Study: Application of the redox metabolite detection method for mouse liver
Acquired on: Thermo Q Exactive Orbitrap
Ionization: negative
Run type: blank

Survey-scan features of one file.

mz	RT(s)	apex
456.834	1181	2.5e4
199.134	1181	1.8e4
138.942	1181	1.7e4
391.868	1181	1.5e4
523.820	1181	1.4e4
416.854	1181	1.4e4
221.118	1181	1.3e4
130.096	1181	1.3e4
253.145	1181	1.2e4
130.051	1183	1.7e4
314.899	1183	1.5e4
126.020	1183	1.4e4
378.874	1183	1.4e4
396.852	1183	1.3e4
163.040	1183	1.3e4
438.866	1184	1.4e4
246.943	1184	2.4e4
308.883	1184	1.5e4
368.872	1185	2.1e4
201.113	1186	2.4e4
418.867	1186	2.2e4
116.035	1186	2.2e4
125.061	1186	1.7e4
208.954	1186	1.6e4
223.077	1186	1.5e4
406.869	1186	1.4e4
335.883	1186	1.2e4
512.846	1186	1.2e4
718.764	1186	1.2e4
126.056	1186	1.2e4
478.858	1187	2.2e4
169.098	1187	1.9e4
606.781	1187	1.9e4
143.035	1187	1.9e4
116.072	1187	1.8e4
207.139	1187	1.7e4
105.056	1187	1.6e4
149.061	1187	1.4e4
408.859	1189	2.4e4
361.866	1189	2.1e4
450.842	1189	2.1e4
375.875	1189	2.1e4
125.097	1189	1.6e4
280.207	1189	1.3e4
119.050	1189	1.3e4
221.155	1189	1.2e4
446.875	1189	1.1e4
824.729	1190	2.0e4
230.936	1190	1.6e4
441.846	1190	1.6e4
502.810	1190	1.6e4
139.077	1190	1.3e4
472.854	1190	1.1e4
540.806	1191	1.3e4
474.835	1192	1.8e4
528.823	1192	1.7e4
277.925	1192	1.4e4
372.861	1192	1.3e4
368.884	1192	1.2e4
338.885	1193	2.3e4
522.806	1193	2.2e4
168.013	1193	2.1e4
229.935	1193	2.1e4
141.056	1193	1.9e4
280.943	1193	1.6e4
126.020	1193	1.5e4
436.840	1193	1.5e4
233.191	1194	1.5e4
322.893	1195	2.1e4
343.871	1195	2.0e4
426.857	1195	1.8e4
130.087	1195	1.7e4
363.866	1195	1.4e4
371.872	1195	1.4e4
139.015	1195	1.3e4
234.957	1195	1.3e4
221.118	1195	1.2e4
295.907	1195	1.2e4
461.839	1196	2.0e4
151.077	1196	1.8e4
211.134	1196	1.7e4
255.901	1196	1.6e4
162.020	1196	1.3e4
230.936	1196	1.2e4
346.915	1196	1.1e4
265.164	1198	1.7e4
159.103	1198	1.6e4
116.072	1198	1.5e4
145.087	1198	1.4e4
141.020	1198	1.4e4
628.774	1198	1.4e4
300.905	1198	1.3e4
431.031	1198	1.1e4
163.113	1198	1.1e4
182.010	1199	2.0e4
149.061	1199	1.9e4
238.128	1199	1.4e4
242.221	1199	1.3e4
137.967	1201	1.8e4
140.035	1201	1.7e4
315.058	1201	1.3e4
125.036	1201	1.3e4
156.952	1201	1.2e4
308.883	1202	1.7e4
340.898	1202	1.7e4
96.985	1202	1.5e4
135.945	1202	1.2e4
213.150	1202	1.2e4
448.837	1204	2.1e4
139.015	1204	1.7e4
273.883	1204	1.7e4
207.139	1204	1.5e4
292.192	1204	1.2e4
414.847	1205	1.2e4
92.026	1205	2.3e4
113.036	1205	1.8e4
165.997	1205	1.5e4
123.045	1205	1.4e4
256.916	1205	1.2e4
482.825	1206	2.4e4
255.901	1207	2.1e4
302.897	1207	1.8e4
322.893	1207	1.6e4
272.922	1207	1.5e4
352.864	1207	1.4e4
142.051	1207	1.3e4
197.082	1207	1.2e4
199.098	1208	2.3e4
223.077	1208	1.3e4
167.038	1210	1.8e4
125.036	1211	1.5e4
126.020	1211	1.5e4
153.056	1211	1.3e4
194.940	1213	1.8e4
133.066	1213	1.6e4
197.155	1213	1.5e4
162.093	1213	1.4e4
97.030	1213	1.3e4
234.158	1214	1.9e4
211.134	1214	1.8e4
115.004	1214	1.7e4
284.268	1214	1.5e4
192.103	1214	1.4e4
151.077	1216	2.0e4
306.898	1216	1.8e4
255.901	1216	1.5e4
134.973	1217	1.6e4
408.860	1217	1.6e4
280.207	1217	1.4e4
170.997	1217	1.1e4
246.943	1219	1.9e4
123.009	1219	1.8e4
332.897	1219	1.5e4
414.847	1219	1.5e4
449.833	1219	1.5e4
296.883	1219	1.3e4
488.830	1219	1.3e4
173.118	1219	1.2e4
234.933	1219	1.2e4
422.858	1220	2.0e4
174.955	1220	1.5e4
227.129	1220	1.3e4
145.087	1220	1.3e4
354.890	1220	1.2e4
400.841	1220	1.2e4
229.935	1220	1.1e4
299.888	1222	1.7e4
166.023	1222	1.6e4
123.056	1223	1.9e4
167.038	1223	1.7e4
322.893	1223	1.6e4
350.861	1225	1.6e4
220.936	1225	1.5e4
238.128	1225	1.4e4
340.862	1225	1.3e4
166.051	1225	1.3e4
340.898	1225	1.2e4
166.015	1225	1.2e4
125.024	1226	2.0e4
234.158	1226	1.9e4
201.113	1226	1.6e4
83.014	1226	1.6e4
221.155	1226	1.5e4
252.944	1226	1.5e4
395.969	1226	1.4e4
364.875	1226	1.4e4
352.864	1226	1.4e4
213.143	1228	1.6e4
127.051	1228	1.2e4
97.030	1229	1.8e4
274.925	1229	1.7e4
299.888	1229	1.4e4
74.025	1229	1.3e4
143.035	1231	1.9e4
223.134	1231	1.8e4
126.020	1231	1.7e4
94.030	1231	1.6e4
498.800	1231	1.5e4
233.191	1231	1.3e4
225.186	1231	1.3e4
